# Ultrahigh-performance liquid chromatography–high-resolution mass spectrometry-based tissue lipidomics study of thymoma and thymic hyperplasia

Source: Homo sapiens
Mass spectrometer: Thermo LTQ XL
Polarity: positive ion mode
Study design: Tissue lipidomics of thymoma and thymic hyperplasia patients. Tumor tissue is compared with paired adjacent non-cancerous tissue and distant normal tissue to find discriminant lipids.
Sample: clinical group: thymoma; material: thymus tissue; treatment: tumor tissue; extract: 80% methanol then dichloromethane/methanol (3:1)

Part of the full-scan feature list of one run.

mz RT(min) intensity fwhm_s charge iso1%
754.559 11.62 2.2e4 41 - -
777.621 11.62 1.5e4 19 - -
767.578 11.64 2.2e4 14 - -
796.604 11.66 1.6e4 15 - -
200.166 11.66 1.3e4 6 - -
606.526 11.66 1.3e4 5 - -
788.488 11.66 1.0e4 7 - -
198.298 11.67 2.1e4 23 - -
746.617 11.67 2.1e4 11 - -
716.560 11.69 9.5e4 15 1 34
746.525 11.69 1.8e4 12 - -
644.561 11.69 1.4e4 21 - -
811.631 11.69 1.0e4 12 - -
200.170 11.70 1.6e4 35 - -
606.532 11.70 1.4e4 8 - -
874.667 11.70 1.2e4 23 1 72
429.420 11.70 1.1e4 11 - -
788.701 11.70 1.0e4 8 - -
776.617 11.72 2.4e4 21 - -
747.629 11.72 1.0e4 11 - -
788.650 11.73 4.3e4 16 - -
746.604 11.73 4.1e4 13 - -
746.511 11.73 1.7e4 11 1 50
756.634 11.73 1.3e4 12 - -
788.579 11.75 3.0e4 7 - -
605.520 11.75 2.0e4 18 - -
384.339 11.78 3.5e4 5 - -
714.603 11.78 3.0e4 18 1 43
691.527 11.78 2.5e4 13 1 35
788.651 11.79 3.3e4 11 - -
605.529 11.79 2.3e4 9 - -
707.501 11.79 2.2e4 12 1 48
668.530 11.79 1.1e4 14 - -
787.670 11.81 2.3e4 19 - -
384.356 11.83 2.0e4 55 - -
338.329 11.83 1.4e4 35 - -
788.563 11.83 1.3e4 9 - -
830.520 11.83 1.0e4 17 - -
788.662 11.84 3.0e4 7 - -
788.539 11.84 1.6e4 4 - -
788.591 11.86 2.8e4 8 - -
683.501 11.86 1.9e4 17 - -
667.527 11.86 1.8e4 18 - -
606.517 11.86 1.4e4 8 - -
198.297 11.89 1.8e4 11 - -
690.603 11.90 3.5e4 13 1 43
808.665 11.90 2.6e4 13 1 54
624.556 11.90 1.9e4 14 1 45
664.577 11.90 1.4e4 19 - -
200.168 11.90 1.4e4 10 - -
788.541 11.92 1.5e4 23 - -
605.513 11.94 2.0e4 7 - -
824.652 11.97 1.0e5 16 1 36
688.588 11.97 4.6e4 18 - -
762.656 11.98 2.3e4 21 1 31
790.642 11.98 1.0e4 12 - -
788.594 12.03 2.4e4 16 1 50
429.393 12.03 1.2e4 40 - -
761.653 12.05 6.0e4 19 - -
130.159 12.05 1.4e4 55 - -
830.604 12.05 1.2e4 21 1 50
142.026 12.05 1.1e4 33 - -
900.682 12.06 2.7e4 19 - -
200.170 12.06 1.0e4 5 - -
789.663 12.06 1.0e4 16 - -
689.591 12.08 2.0e4 23 - -
429.417 12.08 1.3e4 14 - -
186.044 12.11 9.4e4 91 - -
901.686 12.11 1.6e4 18 1 27
798.601 12.11 1.4e4 23 - -
104.107 12.13 1.2e4 7 - -
800.672 12.16 8.0e4 17 1 18
848.651 12.16 2.2e4 32 1 80
198.295 12.18 1.7e4 9 - -
804.589 12.19 4.6e4 15 1 44
844.605 12.21 4.2e4 25 1 38
768.690 12.21 1.5e4 54 - -
646.577 12.24 6.6e4 14 - -
620.561 12.24 1.9e4 17 - -
762.231 12.24 1.0e4 4 - -
814.708 12.26 1.0e4 11 - -
802.571 12.27 1.2e4 16 1 64
647.580 12.29 2.8e4 15 1 19
198.295 12.32 1.6e4 29 - -
605.524 12.32 1.2e4 28 - -
772.622 12.33 9.1e4 20 1 32
818.590 12.33 8.6e4 32 1 43
773.653 12.33 6.2e4 17 1 38
384.360 12.35 2.1e4 17 - -
780.628 12.35 1.6e4 11 1 51
780.559 12.35 1.3e4 12 - -
803.634 12.41 1.5e4 32 - -
429.422 12.45 1.1e4 22 - -
802.631 12.48 3.4e4 36 - -
874.666 12.48 2.3e4 23 - -
825.679 12.51 2.0e4 43 - -
384.336 12.55 2.0e4 43 1 29
429.395 12.55 1.4e4 15 - -
429.418 12.55 1.4e4 26 - -
805.678 12.55 1.3e4 20 - -
